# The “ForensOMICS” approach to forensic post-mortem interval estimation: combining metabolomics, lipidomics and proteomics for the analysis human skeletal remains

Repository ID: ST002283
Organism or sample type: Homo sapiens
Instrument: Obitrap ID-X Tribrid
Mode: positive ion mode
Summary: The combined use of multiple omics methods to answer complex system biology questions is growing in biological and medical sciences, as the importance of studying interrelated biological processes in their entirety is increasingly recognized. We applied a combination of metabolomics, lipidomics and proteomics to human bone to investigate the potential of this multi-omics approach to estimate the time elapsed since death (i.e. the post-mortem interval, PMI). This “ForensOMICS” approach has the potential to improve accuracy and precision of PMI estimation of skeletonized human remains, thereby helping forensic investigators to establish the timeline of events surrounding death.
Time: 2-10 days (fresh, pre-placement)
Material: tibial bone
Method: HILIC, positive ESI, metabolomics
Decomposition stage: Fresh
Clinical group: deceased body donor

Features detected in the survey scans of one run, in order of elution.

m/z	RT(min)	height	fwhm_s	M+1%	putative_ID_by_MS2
621.3908	2.75	3.3e6	4	58
245.0694	2.75	2.7e6	3	9
599.3779	2.75	2.5e6	4	63
687.4298	2.78	2.7e6	5	61
665.4171	2.78	2.6e6	5	68
464.2982	2.78	7.5e5	6	69
227.1746	2.78	6.9e5	3	15	C12H23N2O2+
126.0545	2.80	5.4e5	8	-	C6H8NO2+
121.0392	2.82	5.2e6	3	4	C6H5N2O+
709.4430	2.82	2.6e6	5	65
139.0497	2.82	2.5e6	3	6	C6H7N2O2+
731.4561	2.82	2.5e6	3	85
493.6489	2.82	2.4e6	3	77
753.4689	2.82	2.3e6	5	76
508.3240	2.82	2.3e6	5	80
478.9735	2.82	1.7e6	5	59
206.1380	2.82	1.3e6	5	9	Dexpanthenol, C9H19NO4 [M+H]+
173.4594	2.82	5.0e5	2	-
228.1335	2.82	4.4e5	6	14	C10H18N3O3+
775.9837	2.83	1.1e6	6	25
523.6682	2.83	8.7e5	6	-
216.0873	2.85	9.6e5	5	12
552.3501	2.88	2.8e6	3	79
537.6748	2.88	2.6e6	4	89
522.9994	2.88	2.6e6	5	85
567.0254	2.88	2.5e6	5	89
253.0786	2.88	2.5e6	4	9	C9H14N2NaO5+
797.4950	2.88	2.2e6	3	68
775.4820	2.88	1.8e6	5	30
819.5081	2.88	1.8e6	3	68
842.0225	2.88	1.2e6	5	51
204.1224	2.88	6.2e5	5	-	C9H18NO4+
527.9028	2.88	4.1e5	5	-
231.0968	2.89	1.7e6	4	9	C9H15N2O5+
130.1585	2.92	4.0e6	4	8
581.7008	2.92	2.3e6	4	78
596.3762	2.92	2.0e6	2	86
841.5206	2.92	1.3e6	5	-
863.5340	2.92	1.2e6	4	87
611.0516	2.92	1.1e6	5	115
124.0388	2.92	1.1e6	3	-	C6H6NO2+
567.6941	2.92	1.0e6	5	-
885.5473	2.92	8.5e5	2	81
625.7270	2.92	8.4e5	8	103
694.4632	2.92	8.3e5	3	42	C35H69NO10P [M]+
476.3053	2.92	7.8e5	5	-
520.3313	2.92	7.7e5	2	-
907.5600	2.92	6.3e5	2	86
564.3570	2.92	4.7e5	5	-
155.0809	2.95	4.1e5	4	-
160.0962	2.97	5.7e5	4	-	C7H14NO3+
640.4025	2.97	4.6e5	7	23
267.1307	2.97	4.2e5	5	-
214.1179	2.98	5.0e5	4	10	C9H16N3O3+
127.0861	3.00	1.1e6	2	8
103.0861	3.00	8.0e5	2	6
145.0966	3.01	8.2e6	4	7
666.4325	3.01	2.2e6	3	37	C33H65NO10P+
703.5729	3.01	1.4e6	4	39
704.0075	3.01	6.8e5	4	-
167.0785	3.01	5.4e5	4	-	C6H12N2NaO2+
126.0545	3.01	5.3e5	9	-	C6H8NO2+
371.3265	3.02	5.0e5	4	-	C21H43N2O3+
340.2588	3.05	4.9e5	4	20
243.1331	3.10	4.4e6	3	12
534.3104	3.10	3.7e6	3	22
485.2594	3.10	2.9e6	3	22
211.1071	3.10	2.7e6	4	12
578.3362	3.10	1.9e6	3	30
507.2409	3.10	1.3e6	3	21
622.3622	3.10	1.1e6	3	21
270.1439	3.10	5.0e5	5	18	C12H20N3O4+
399.2230	3.10	4.4e5	3	22
490.2846	3.11	4.5e6	3	24
130.1586	3.11	1.4e6	10	-
153.0653	3.11	6.8e5	3	-	C7H9N2O2+
666.3885	3.11	4.9e5	3	33
224.0999	3.11	4.5e5	4	-
159.0759	3.12	2.3e6	5	6	C6H11N2O3+
446.2586	3.14	3.7e6	5	22
302.1337	3.15	5.8e5	5	13	C12H20N3O6+
402.2327	3.17	2.6e6	6	19
214.1543	3.18	4.1e5	6	12	C10H20N3O2+
328.1493	3.20	4.3e5	4	14	C14H22N3O6+
358.2065	3.21	1.8e6	5	15
341.1801	3.22	6.1e5	5	13
232.0822	3.23	6.9e5	4	11
229.1539	3.23	5.0e5	4	11
197.0915	3.25	1.3e6	6	11	C9H13N2O3+
126.0545	3.25	8.1e5	18	8	C6H8NO2+
169.0966	3.25	7.9e5	6	11	C8H13N2O2+
236.0998	3.26	2.8e6	5	10
214.1180	3.26	8.6e5	6	11	C9H16N3O3+
316.1493	3.26	4.3e5	6	16	C13H22N3O6+
338.1313	3.28	5.0e5	5	15	C13H21N3NaO6+
319.1354	3.29	9.4e5	5	13
297.1535	3.29	7.5e5	6	17
314.1800	3.29	7.0e5	6	11
659.4795	3.31	1.4e6	4	-
343.2948	3.31	1.2e6	5	22	Lauramidopropyl betaine, C19H39N2O3 [M]+
549.4143	3.31	9.3e5	9	22
681.9941	3.31	9.0e5	9	-
571.9288	3.31	7.1e5	5	38
645.4637	3.31	7.0e5	7	68
593.9420	3.31	6.9e5	29	41
748.0330	3.31	6.8e5	7	53
601.4377	3.31	6.2e5	10	29
689.4896	3.31	5.9e5	5	34
667.9785	3.31	5.3e5	7	-
321.1434	3.31	4.8e5	10	20	C16H21N2O5+
755.5287	3.31	4.3e5	6	88
188.1275	3.33	3.4e6	5	8
275.1093	3.33	1.9e6	4	11
253.1274	3.33	1.1e6	5	13
623.4507	3.33	7.4e5	5	25
298.1851	3.33	7.0e5	4	13	C12H28NO7+
231.0832	3.38	8.9e5	5	8
118.1222	3.45	5.0e5	5	6
139.0497	3.46	5.7e6	5	7	Urocanic acid, C6H6N2O2 [M+H]+
265.1174	3.46	1.3e6	5	14	Phenylacetylglutamine, C13H16N2O4 [M+H]+
287.0993	3.46	4.6e5	5	15
126.0545	3.46	4.1e5	4	-	C6H8NO2+
126.0544	3.52	4.8e5	4	-	C6H8NO2+
116.1065	3.55	2.8e7	6	0	C6H14NO+
117.1098	3.55	1.8e6	6	2
138.0908	3.55	6.1e5	6	8	C8H12NO+
174.1231	3.56	1.0e6	5	8	C7H16N3O2+
187.0570	3.59	4.1e5	6	-
747.5320	3.61	8.0e5	4	-
557.4115	3.61	5.5e5	3	25
711.5032	3.61	4.8e5	4	78
791.5578	3.61	4.4e5	4	109
126.0545	3.63	4.6e5	16	-	C6H8NO2+
174.1231	3.72	5.2e6	5	7	C7H16N3O2+
259.0486	3.72	5.7e5	7	9	C8H11N4O4S+
184.1074	3.81	6.5e5	6	9	C8H14N3O2+
142.1221	3.85	8.5e5	4	11	C8H16NO+
392.1901	3.90	4.3e5	8	20
421.1687	3.91	7.2e5	5	19
222.0842	3.91	7.0e5	5	11
146.1170	3.91	5.9e5	5	9	C7H16NO2+
399.1867	3.91	5.0e5	6	24
159.0759	3.95	4.6e5	4	7
524.3696	3.97	1.1e6	6	29	LPC 18:0, C26H54NO7P [M+H]+
198.1230	3.97	6.9e5	5	9	C9H16N3O2+
238.1906	3.98	4.6e5	5	15	C13H24N3O+
102.1022	4.02	6.8e6	5	6	C4H12N3+
130.0858	4.03	5.4e6	5	6	C6H12NO2+
203.1383	4.03	5.0e5	6	12	C9H19N2O3+
102.1021	4.08	1.3e6	2	-	C4H12N3+
161.1044	4.08	7.6e5	5	-
160.1075	4.09	7.6e7	5	6	C6H14N3O2+
101.0593	4.09	1.0e6	5	8
703.5054	4.17	1.3e6	2	-
681.4922	4.17	1.3e6	3	66
637.4663	4.17	1.3e6	3	69
659.4794	4.17	1.2e6	4	74
615.4531	4.17	1.1e6	4	-
140.0813	4.17	1.1e6	4	7
747.5317	4.17	9.8e5	3	87
725.5185	4.17	9.2e5	4	90
549.4143	4.17	9.0e5	3	-
571.4271	4.17	8.7e5	4	66
623.4506	4.17	7.3e5	3	68
432.2794	4.17	6.7e5	3	20
388.2537	4.17	6.6e5	4	-
645.4637	4.17	6.3e5	39	74
667.4769	4.17	6.3e5	4	34
476.3054	4.17	6.3e5	3	22
770.0461	4.17	5.9e5	4	55
733.5160	4.17	5.7e5	2	29
579.4244	4.17	5.6e5	4	26
689.4899	4.17	5.5e5	3	87
711.5028	4.17	5.3e5	3	43
231.1331	4.17	5.3e5	3	11
520.3314	4.17	5.2e5	3	23
270.1439	4.17	5.0e5	6	-	C12H20N3O4+
557.4113	4.17	5.0e5	3	-
527.9028	4.17	4.6e5	3	-
792.0590	4.17	4.6e5	3	52
755.5286	4.17	4.5e5	2	31
505.3884	4.17	4.5e5	4	-
601.9394	4.17	4.2e5	3	-
196.0686	4.23	5.7e5	9	9
124.0865	4.24	4.2e5	5	-	C6H10N3+
126.0545	4.29	4.1e5	5	-	C6H8NO2+
130.1585	4.31	1.6e6	51	-
496.3386	4.31	1.5e6	7	22	LPC 16:0, C24H50NO7P [M+H]+
128.1065	4.31	5.6e5	5	-	C7H14NO+
459.0842	4.38	1.1e6	5	17
523.0455	4.38	4.6e5	6	19
296.0427	4.41	2.1e6	8	12
418.0580	4.42	1.1e6	8	14
238.0426	4.42	1.0e6	8	7
237.0347	4.42	4.1e5	7	-
222.0842	4.44	5.3e5	7	11
302.1952	4.53	7.7e5	6	17
126.0544	4.53	4.6e5	6	-	C6H8NO2+
769.5444	4.54	6.6e5	56	-
601.4377	4.54	5.8e5	61	24
